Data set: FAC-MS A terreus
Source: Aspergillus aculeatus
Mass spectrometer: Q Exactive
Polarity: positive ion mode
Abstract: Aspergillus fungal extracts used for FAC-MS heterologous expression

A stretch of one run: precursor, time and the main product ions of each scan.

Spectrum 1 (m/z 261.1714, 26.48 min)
72.0816 → 3, 81.0707 → 2, 95.0861 → 2, 114.1030 → 30, 115.0870 → 21, 123.0808 → 3, 131.0494 → 28, 169.0863 → 2, 201.1388 → 21, 202.1229 → 35, 203.1261 → 3, 219.1493 → 4, 244.1447 → 49, 245.1489 → 4, 261.1713 → 100

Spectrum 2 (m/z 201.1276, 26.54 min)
119.0859 → 81, 120.0892 → 4, 128.1437 → 5, 131.0858 → 50, 145.1014 → 29, 158.1094 → 10, 159.0808 → 5, 168.0936 → 5, 172.0885 → 23, 173.0965 → 53, 173.1328 → 100, 174.1360 → 9, 183.1172 → 9, 201.1277 → 80

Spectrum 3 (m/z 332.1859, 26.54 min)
70.0659 → 27, 105.0704 → 6, 116.0710 → 60, 143.0858 → 9, 159.0807 → 8, 159.1170 → 17, 171.1170 → 18, 173.0964 → 7, 173.1328 → 8, 175.1120 → 7, 184.0886 → 6, 187.1120 → 54, 188.1152 → 5, 189.1276 → 14, 199.1120 → 100, 200.1153 → 9, 201.1276 → 5, 217.1226 → 21

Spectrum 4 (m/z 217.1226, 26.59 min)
69.0708 → 100, 71.0864 → 6, 73.0657 → 6, 83.0863 → 6, 89.0605 → 18, 95.0862 → 6, 111.1174 → 94, 129.0703 → 9, 129.1279 → 10, 143.0859 → 11, 156.0937 → 5, 157.1016 → 8, 171.1172 → 16, 188.0836 → 8, 189.0917 → 6, 189.1278 → 11, 199.1122 → 23, 217.1228 → 29

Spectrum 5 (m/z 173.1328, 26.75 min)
67.0551 → 1, 86.0971 → 1, 95.0861 → 1, 100.1127 → 2, 109.1018 → 2, 119.0860 → 1, 128.1436 → 2, 131.0858 → 21, 132.0892 → 2, 145.1014 → 11, 146.1048 → 1, 155.1068 → 1, 158.1093 → 3, 173.1328 → 100

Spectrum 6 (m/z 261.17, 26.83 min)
72.0816 → 3, 114.1030 → 31, 115.0870 → 19, 123.0807 → 2, 131.0494 → 24, 201.1389 → 25, 202.1229 → 32, 203.1263 → 2, 219.1495 → 5, 244.1448 → 48, 245.1484 → 4, 261.1713 → 100

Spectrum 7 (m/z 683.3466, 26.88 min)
70.0660 → 14, 116.0711 → 16, 119.0860 → 24, 131.0858 → 7, 173.0964 → 9, 173.1328 → 53, 174.1362 → 6, 201.1277 → 100, 202.1310 → 11, 316.1912 → 10, 368.1631 → 5

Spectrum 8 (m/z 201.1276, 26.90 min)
119.0861 → 88, 131.0859 → 49, 145.1015 → 31, 158.1095 → 11, 168.0937 → 6, 172.0887 → 21, 173.0966 → 41, 173.1329 → 100, 174.1363 → 9, 183.1173 → 8, 201.1279 → 67

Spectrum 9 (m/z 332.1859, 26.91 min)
67.0551 → 6, 70.0660 → 100, 83.0499 → 14, 111.0446 → 8, 116.0711 → 76, 119.0861 → 7, 147.1171 → 7, 161.1328 → 7, 171.1172 → 25, 173.1330 → 6, 175.1122 → 52, 187.1122 → 9, 188.0836 → 6, 189.0916 → 9, 189.1278 → 33, 199.1122 → 21, 217.1228 → 29, 332.1856 → 7

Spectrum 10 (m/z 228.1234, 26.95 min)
69.0343 → 38, 163.9405 → 6, 182.1179 → 100, 183.1210 → 6, 210.1128 → 16

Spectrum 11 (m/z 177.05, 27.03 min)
59.0500 → 7, 96.9615 → 9, 107.9509 → 6, 114.9719 → 11, 128.9510 → 40, 135.9456 → 19, 146.9615 → 5, 149.0235 → 100, 150.0269 → 7, 158.9615 → 10

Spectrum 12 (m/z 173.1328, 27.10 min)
67.0550 → 1, 100.1125 → 2, 109.1016 → 2, 131.0858 → 24, 132.0891 → 2, 145.1014 → 11, 146.1048 → 1, 158.1092 → 4, 171.1170 → 1, 173.1328 → 100

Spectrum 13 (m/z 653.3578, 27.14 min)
116.0710 → 5, 138.0527 → 51, 173.1325 → 5, 201.1277 → 6, 223.1096 → 12, 241.1202 → 9, 338.1724 → 100, 339.1762 → 14

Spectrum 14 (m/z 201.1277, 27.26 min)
119.0860 → 94, 120.0893 → 5, 131.0858 → 54, 145.1014 → 30, 158.1093 → 11, 159.0808 → 6, 168.0936 → 6, 172.0885 → 25, 173.0965 → 50, 173.1328 → 100, 174.1361 → 7, 183.1172 → 11, 201.1277 → 77

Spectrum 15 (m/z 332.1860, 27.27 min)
70.0660 → 79, 83.0499 → 10, 111.0446 → 6, 116.0711 → 100, 119.0860 → 6, 161.0965 → 5, 161.1327 → 5, 171.1171 → 21, 173.0965 → 5, 173.1329 → 7, 175.1121 → 34, 187.1121 → 6, 189.1277 → 28, 199.1121 → 18, 217.1227 → 29, 332.1859 → 5

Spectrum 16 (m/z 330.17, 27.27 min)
70.0660 → 88, 91.0550 → 12, 105.0705 → 32, 116.0711 → 56, 117.0705 → 18, 131.0859 → 8, 149.0238 → 6, 158.0730 → 6, 159.0808 → 40, 159.1172 → 39, 169.1016 → 37, 182.0731 → 5, 187.1122 → 61, 188.1149 → 7, 197.0965 → 10, 215.1072 → 100, 216.1105 → 15, 330.1704 → 10

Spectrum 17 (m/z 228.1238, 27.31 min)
69.0343 → 22, 182.1179 → 100, 183.1220 → 7, 210.1128 → 16

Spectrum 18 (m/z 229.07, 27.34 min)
69.0344 → 42, 182.1180 → 100, 183.1221 → 16, 210.1129 → 14

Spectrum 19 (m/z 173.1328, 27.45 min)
100.1127 → 1, 109.1016 → 1, 119.0859 → 1, 131.0858 → 21, 132.0891 → 2, 144.0938 → 1, 145.1014 → 11, 146.1048 → 1, 158.0729 → 1, 158.1093 → 4, 173.1328 → 100

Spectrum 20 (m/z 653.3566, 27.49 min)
138.0528 → 52, 173.1329 → 4, 201.1277 → 5, 223.1097 → 13, 241.1202 → 10, 338.1726 → 100, 339.1763 → 14

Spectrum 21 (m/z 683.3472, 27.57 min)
70.0660 → 13, 116.0711 → 15, 119.0860 → 22, 131.0859 → 6, 173.0966 → 8, 173.1329 → 54, 174.1362 → 4, 201.1278 → 100, 202.1311 → 11, 316.1911 → 10, 368.1630 → 7

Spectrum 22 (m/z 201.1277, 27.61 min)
119.0860 → 89, 131.0858 → 50, 145.1014 → 32, 158.1092 → 11, 159.0807 → 4, 168.0937 → 5, 172.0885 → 26, 173.0965 → 48, 173.1328 → 100, 174.1362 → 8, 183.1172 → 8, 201.1277 → 69

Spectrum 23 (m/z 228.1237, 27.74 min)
69.0343 → 15, 182.1179 → 100, 183.1210 → 7, 210.1128 → 16

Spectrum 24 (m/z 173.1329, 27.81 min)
119.0858 → 1, 131.0858 → 21, 132.0891 → 1, 144.0935 → 1, 145.1014 → 11, 146.1046 → 1, 158.1093 → 4, 171.1172 → 1, 173.1328 → 100

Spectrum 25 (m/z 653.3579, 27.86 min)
138.0527 → 52, 201.1276 → 5, 223.1096 → 14, 241.1201 → 10, 338.1725 → 100, 339.1763 → 16

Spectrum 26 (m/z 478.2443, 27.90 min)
116.0711 → 5, 119.0859 → 39, 131.0858 → 13, 145.1014 → 4, 173.0965 → 14, 173.1328 → 78, 174.1359 → 6, 201.1277 → 100, 202.1310 → 7, 242.1026 → 43, 260.1133 → 11, 316.1908 → 6, 442.2234 → 34, 443.2268 → 6

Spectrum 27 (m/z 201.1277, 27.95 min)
119.0859 → 82, 120.0893 → 4, 131.0858 → 51, 145.1014 → 33, 158.1093 → 13, 159.0807 → 6, 168.0937 → 6, 172.0885 → 29, 173.0965 → 56, 173.1328 → 100, 174.1361 → 6, 183.1172 → 9, 186.1040 → 4, 201.1277 → 77

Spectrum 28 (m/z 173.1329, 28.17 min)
119.0860 → 1, 131.0859 → 21, 132.0889 → 2, 144.0937 → 1, 145.1015 → 11, 158.1094 → 3, 173.1329 → 100

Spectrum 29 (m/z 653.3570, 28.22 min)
138.0527 → 54, 173.1327 → 4, 201.1277 → 6, 223.1096 → 13, 241.1201 → 11, 338.1723 → 100, 339.1761 → 13

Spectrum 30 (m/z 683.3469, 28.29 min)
70.0660 → 13, 116.0711 → 14, 119.0860 → 23, 131.0859 → 8, 173.0964 → 8, 173.1328 → 53, 174.1361 → 6, 201.1277 → 100, 202.1311 → 14, 316.1910 → 11, 368.1628 → 5

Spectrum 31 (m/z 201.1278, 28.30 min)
119.0860 → 87, 120.0893 → 5, 131.0859 → 51, 145.1015 → 30, 158.1093 → 13, 168.0938 → 7, 172.0886 → 23, 173.0966 → 46, 173.1329 → 100, 174.1364 → 8, 183.1174 → 8, 201.1279 → 65

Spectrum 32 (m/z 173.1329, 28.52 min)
119.0860 → 1, 131.0858 → 22, 132.0892 → 2, 144.0936 → 1, 145.1014 → 12, 146.1049 → 1, 158.1093 → 4, 173.1328 → 100

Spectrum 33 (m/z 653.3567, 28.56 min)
138.0528 → 54, 201.1277 → 5, 223.1097 → 13, 241.1202 → 10, 338.1725 → 100, 339.1762 → 16

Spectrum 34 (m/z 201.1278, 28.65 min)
119.0860 → 90, 131.0859 → 54, 145.1015 → 33, 158.1095 → 11, 159.0808 → 6, 168.0937 → 7, 172.0886 → 29, 173.0966 → 54, 173.1329 → 100, 174.1359 → 6, 183.1173 → 9, 186.1040 → 4, 201.1278 → 74

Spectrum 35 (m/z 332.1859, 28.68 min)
70.0660 → 41, 83.0499 → 5, 116.0711 → 100, 119.0860 → 6, 171.1171 → 17, 173.0965 → 4, 173.1328 → 7, 175.1121 → 11, 189.1277 → 18, 199.1121 → 10, 217.1227 → 29

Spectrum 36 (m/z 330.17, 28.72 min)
70.0659 → 100, 91.0549 → 11, 116.0711 → 34, 119.0860 → 14, 131.0858 → 7, 145.1014 → 7, 149.0237 → 5, 159.0807 → 6, 159.1171 → 8, 173.0965 → 8, 173.1328 → 22, 187.1121 → 37, 201.1277 → 18, 215.1070 → 11, 330.1701 → 6

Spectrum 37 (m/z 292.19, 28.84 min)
90.0556 → 37, 93.0705 → 4, 105.0704 → 7, 107.0861 → 5, 119.0860 → 11, 133.1015 → 12, 143.0858 → 7, 147.0806 → 7, 157.1015 → 23, 161.0963 → 21, 161.1328 → 6, 174.1043 → 10, 175.1121 → 44, 175.1484 → 33, 185.1328 → 34, 203.1434 → 100, 204.1468 → 7

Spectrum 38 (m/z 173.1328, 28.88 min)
119.0858 → 1, 131.0858 → 24, 132.0892 → 1, 144.0935 → 1, 145.1014 → 13, 146.1048 → 1, 158.1093 → 4, 173.1328 → 100

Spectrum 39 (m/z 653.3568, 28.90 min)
138.0528 → 55, 223.1096 → 14, 241.1202 → 11, 338.1724 → 100, 339.1762 → 13

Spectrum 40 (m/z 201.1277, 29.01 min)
119.0860 → 84, 131.0859 → 52, 145.1015 → 29, 155.0858 → 4, 158.1094 → 10, 159.0810 → 5, 168.0936 → 5, 172.0886 → 26, 173.0965 → 55, 173.1329 → 100, 174.1361 → 6, 183.1174 → 9, 186.1045 → 5, 201.1278 → 71

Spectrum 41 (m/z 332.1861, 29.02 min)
70.0660 → 49, 83.0499 → 7, 116.0711 → 100, 119.0860 → 8, 131.0859 → 4, 145.1014 → 5, 171.1171 → 18, 173.0963 → 5, 173.1328 → 13, 175.1121 → 15, 189.1277 → 21, 199.1121 → 11, 201.1277 → 7, 217.1227 → 30

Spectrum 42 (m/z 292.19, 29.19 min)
83.0499 → 4, 90.0557 → 37, 93.0706 → 5, 105.0705 → 7, 107.0861 → 5, 119.0860 → 10, 133.1015 → 10, 143.0859 → 7, 147.0807 → 6, 157.1016 → 22, 161.0964 → 22, 161.1329 → 6, 174.1044 → 11, 175.1122 → 41, 175.1485 → 33, 185.1329 → 32, 203.1436 → 100, 204.1469 → 7

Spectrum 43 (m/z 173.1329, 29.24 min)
105.0704 → 1, 119.0859 → 1, 131.0859 → 23, 132.0893 → 2, 145.1014 → 13, 146.1049 → 1, 158.1092 → 3, 173.1329 → 100

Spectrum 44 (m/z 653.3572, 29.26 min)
138.0528 → 55, 201.1277 → 4, 223.1096 → 14, 241.1202 → 10, 338.1727 → 100, 339.1763 → 13

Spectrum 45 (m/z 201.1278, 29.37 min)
119.0859 → 89, 120.0893 → 4, 131.0858 → 57, 145.1014 → 31, 158.1093 → 11, 168.0936 → 6, 172.0885 → 26, 173.0965 → 48, 173.1328 → 100, 174.1360 → 7, 183.1171 → 9, 201.1277 → 66

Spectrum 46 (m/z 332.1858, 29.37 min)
70.0659 → 48, 83.0499 → 6, 116.0710 → 100, 119.0859 → 9, 145.1014 → 4, 171.1170 → 17, 173.0965 → 5, 173.1328 → 11, 175.1120 → 12, 189.1277 → 18, 199.1120 → 9, 201.1277 → 8, 217.1226 → 27

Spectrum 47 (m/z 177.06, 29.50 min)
59.0501 → 7, 96.9616 → 6, 107.9510 → 4, 114.9720 → 7, 128.9511 → 24, 135.9456 → 12, 149.0236 → 100, 150.0269 → 6, 158.9617 → 6

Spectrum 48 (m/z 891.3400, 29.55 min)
110.0718 → 100, 111.0559 → 5, 111.0752 → 7, 116.0711 → 4, 136.0759 → 10, 162.0554 → 6, 193.0725 → 6, 201.1277 → 10, 214.0981 → 6, 237.0985 → 25, 239.1145 → 8, 265.0933 → 13, 282.1129 → 10, 301.1296 → 6, 319.1405 → 14, 320.1439 → 4, 325.1187 → 5, 471.1561 → 5

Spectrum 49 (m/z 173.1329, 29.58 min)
95.0862 → 1, 100.1127 → 1, 109.1017 → 1, 119.0860 → 1, 131.0859 → 23, 132.0893 → 2, 144.0937 → 1, 145.1015 → 13, 146.1047 → 1, 158.1094 → 3, 173.1329 → 100

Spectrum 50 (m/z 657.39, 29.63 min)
116.0710 → 4, 138.0528 → 91, 139.0560 → 6, 201.1278 → 5, 225.1254 → 18, 243.1358 → 5, 338.1724 → 5, 339.1762 → 6, 340.1884 → 100, 341.1919 → 22

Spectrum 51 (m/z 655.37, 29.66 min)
116.0710 → 6, 138.0527 → 100, 139.0560 → 6, 173.1329 → 4, 201.1275 → 6, 223.1096 → 8, 225.1252 → 13, 241.1201 → 5, 243.1355 → 4, 338.1722 → 54, 339.1758 → 14, 340.1881 → 83, 341.1915 → 15

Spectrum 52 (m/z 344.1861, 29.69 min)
119.0859 → 62, 131.0858 → 25, 142.0865 → 5, 145.1014 → 8, 172.0886 → 7, 173.0967 → 21, 173.1327 → 100, 174.1360 → 7, 183.1172 → 4, 201.1277 → 60, 202.1310 → 6

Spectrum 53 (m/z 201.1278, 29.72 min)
119.0860 → 89, 120.0891 → 5, 131.0859 → 55, 143.0858 → 4, 145.1015 → 31, 158.1093 → 11, 159.0807 → 5, 168.0939 → 5, 172.0886 → 28, 173.0966 → 57, 173.1329 → 100, 174.1362 → 8, 183.1173 → 10, 201.1278 → 79

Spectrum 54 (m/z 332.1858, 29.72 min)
70.0659 → 49, 83.0499 → 6, 116.0710 → 100, 119.0859 → 10, 130.0865 → 7, 157.1015 → 5, 161.0963 → 4, 171.1171 → 14, 173.0965 → 5, 173.1328 → 13, 175.1120 → 14, 189.1277 → 15, 199.1121 → 8, 201.1277 → 9, 217.1227 → 23

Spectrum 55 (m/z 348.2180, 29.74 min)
70.0660 → 44, 93.0706 → 10, 95.0862 → 10, 116.0711 → 100, 121.0653 → 8, 131.0859 → 7, 145.1014 → 10, 159.1172 → 9, 173.0966 → 7, 187.1122 → 9, 187.1486 → 37, 191.1071 → 11, 205.1592 → 8, 215.1435 → 96, 216.1469 → 8, 233.1542 → 14, 330.2066 → 9, 348.2173 → 38

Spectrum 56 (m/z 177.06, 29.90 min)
59.0500 → 8, 96.9615 → 5, 107.9509 → 4, 114.9719 → 6, 128.9510 → 23, 135.9455 → 11, 149.0235 → 100, 150.0268 → 6, 158.9615 → 6

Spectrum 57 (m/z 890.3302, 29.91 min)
107.0497 → 4, 110.0718 → 100, 136.0760 → 11, 156.0771 → 5, 162.0552 → 9, 193.0724 → 6, 214.0979 → 5, 221.0673 → 4, 237.0986 → 27, 239.1141 → 7, 265.0935 → 16, 282.1128 → 11, 301.1299 → 6, 319.1403 → 16, 325.1177 → 5, 351.0973 → 5, 423.1670 → 4, 471.1562 → 7

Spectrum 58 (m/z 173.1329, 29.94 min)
67.0551 → 1, 69.0707 → 2, 81.0706 → 1, 95.0860 → 2, 97.1018 → 1, 100.1127 → 2, 109.1017 → 3, 119.0859 → 1, 125.1330 → 1, 128.1438 → 1, 131.0858 → 21, 132.0893 → 2, 137.1327 → 1, 145.1014 → 13, 146.1047 → 1, 158.1093 → 3, 173.1328 → 100

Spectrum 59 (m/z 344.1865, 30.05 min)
119.0860 → 61, 131.0858 → 24, 142.0865 → 5, 145.1014 → 8, 172.0886 → 6, 173.0967 → 21, 173.1328 → 100, 174.1361 → 8, 183.1172 → 4, 201.1277 → 60, 202.1311 → 6

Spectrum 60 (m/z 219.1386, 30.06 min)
107.0861 → 12, 109.1017 → 10, 119.0860 → 60, 121.1015 → 9, 131.0858 → 39, 145.1014 → 29, 149.0964 → 8, 159.0807 → 11, 159.1172 → 18, 172.0886 → 11, 173.0965 → 28, 173.1328 → 100, 174.1361 → 10, 177.1277 → 10, 191.1433 → 12, 201.1277 → 57, 201.1640 → 8, 219.1384 → 30

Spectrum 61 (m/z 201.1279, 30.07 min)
119.0860 → 79, 120.0895 → 4, 131.0858 → 50, 145.1014 → 30, 158.1092 → 10, 168.0939 → 6, 172.0886 → 30, 173.0965 → 73, 173.1328 → 100, 174.0998 → 7, 174.1361 → 8, 183.1173 → 9, 186.1044 → 4, 201.1277 → 92

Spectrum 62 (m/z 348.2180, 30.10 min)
70.0660 → 32, 81.0706 → 6, 93.0706 → 8, 95.0862 → 15, 109.1017 → 7, 116.0711 → 100, 119.0860 → 9, 131.0858 → 6, 145.1014 → 10, 159.1171 → 9, 165.0913 → 11, 177.0912 → 7, 187.1484 → 34, 191.1069 → 6, 215.1434 → 43, 233.1539 → 14, 330.2066 → 6, 348.2170 → 23

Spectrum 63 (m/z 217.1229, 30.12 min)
69.0707 → 100, 89.0604 → 16, 95.0862 → 7, 111.1173 → 88, 119.0860 → 9, 129.1277 → 9, 143.0858 → 12, 145.1014 → 8, 156.0937 → 11, 157.1016 → 14, 161.0964 → 8, 171.1171 → 32, 175.1120 → 13, 188.0835 → 19, 189.0917 → 19, 189.1277 → 21, 199.1121 → 27, 217.1227 → 56

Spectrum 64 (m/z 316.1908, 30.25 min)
116.0710 → 5, 119.0859 → 58, 131.0858 → 20, 145.1014 → 6, 172.0886 → 4, 173.0965 → 18, 173.1328 → 100, 174.1360 → 11, 201.1277 → 78, 202.1310 → 9

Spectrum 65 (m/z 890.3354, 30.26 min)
110.0718 → 100, 111.0751 → 5, 136.0760 → 12, 162.0552 → 9, 193.0723 → 5, 214.0975 → 5, 221.0674 → 5, 235.1192 → 8, 237.0986 → 21, 239.1140 → 5, 265.0935 → 11, 282.1129 → 11, 301.1299 → 7, 319.1401 → 16, 325.1177 → 4, 351.0981 → 6, 471.1565 → 9, 472.1600 → 6

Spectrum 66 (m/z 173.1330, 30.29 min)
67.0550 → 1, 69.0707 → 1, 81.0706 → 1, 95.0861 → 1, 100.1127 → 4, 109.1016 → 4, 119.0860 → 2, 128.1437 → 2, 131.0858 → 24, 132.0891 → 2, 137.0599 → 1, 144.0937 → 1, 145.1013 → 12, 146.1048 → 1, 158.1093 → 4, 173.1328 → 100

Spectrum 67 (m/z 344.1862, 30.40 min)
119.0860 → 63, 131.0858 → 25, 145.1014 → 8, 172.0885 → 7, 173.0965 → 22, 173.1328 → 100, 174.1361 → 9, 201.1277 → 62, 202.1310 → 6

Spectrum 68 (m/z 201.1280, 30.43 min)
119.0860 → 88, 120.0894 → 6, 128.1439 → 7, 131.0859 → 47, 145.1015 → 32, 158.1095 → 11, 168.0939 → 5, 172.0886 → 24, 173.0966 → 54, 173.1329 → 100, 174.0999 → 4, 174.1361 → 9, 183.1173 → 8, 201.1278 → 76

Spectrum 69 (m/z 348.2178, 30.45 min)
70.0660 → 27, 81.0707 → 9, 93.0706 → 8, 95.0862 → 20, 109.1017 → 9, 116.0711 → 100, 119.0860 → 11, 131.0859 → 7, 145.1015 → 10, 149.1327 → 8, 159.1172 → 8, 165.0914 → 11, 177.0914 → 7, 187.1485 → 29, 215.1434 → 28, 233.1541 → 11, 330.2067 → 7, 348.2172 → 29

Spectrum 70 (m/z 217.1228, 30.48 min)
69.0707 → 100, 83.0499 → 10, 89.0604 → 18, 111.1173 → 88, 119.0859 → 8, 143.0858 → 12, 147.0806 → 9, 147.1170 → 12, 156.0936 → 9, 157.1016 → 9, 161.0963 → 11, 171.1170 → 62, 175.1120 → 9, 188.0835 → 29, 189.0916 → 29, 189.1276 → 45, 199.1120 → 20, 217.1226 → 63

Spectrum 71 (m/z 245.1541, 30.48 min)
109.1017 → 41, 143.0858 → 37, 149.0964 → 41, 157.1015 → 65, 161.0964 → 96, 171.1171 → 70, 173.1329 → 76, 175.1120 → 71, 183.1173 → 36, 185.0965 → 46, 185.1329 → 36, 187.1121 → 39, 193.1228 → 46, 199.1121 → 45, 203.1070 → 57, 209.1330 → 41, 227.1434 → 52, 245.1540 → 100

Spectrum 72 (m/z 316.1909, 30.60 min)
116.0711 → 5, 119.0859 → 59, 120.0893 → 5, 131.0858 → 19, 145.1014 → 6, 172.0885 → 5, 173.0965 → 18, 173.1328 → 100, 174.1361 → 12, 201.1277 → 80, 202.1310 → 11

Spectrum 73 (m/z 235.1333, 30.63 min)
69.0707 → 7, 83.0499 → 18, 101.0602 → 8, 119.0859 → 10, 125.0964 → 14, 133.0650 → 7, 143.0858 → 8, 147.1170 → 8, 156.0936 → 11, 157.1016 → 7, 171.1170 → 100, 172.1203 → 10, 175.1120 → 19, 189.1276 → 63, 190.1309 → 7, 199.1119 → 14, 217.1226 → 17, 235.1333 → 9

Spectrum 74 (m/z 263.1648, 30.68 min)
73.0292 → 26, 131.0858 → 11, 133.1014 → 11, 143.0857 → 15, 157.1014 → 32, 161.0962 → 25, 171.1171 → 14, 173.0964 → 14, 173.1328 → 64, 175.1120 → 100, 183.1171 → 11, 185.0964 → 25, 185.1327 → 28, 187.1120 → 14, 189.1276 → 31, 209.1326 → 12, 227.1433 → 21, 245.1539 → 22
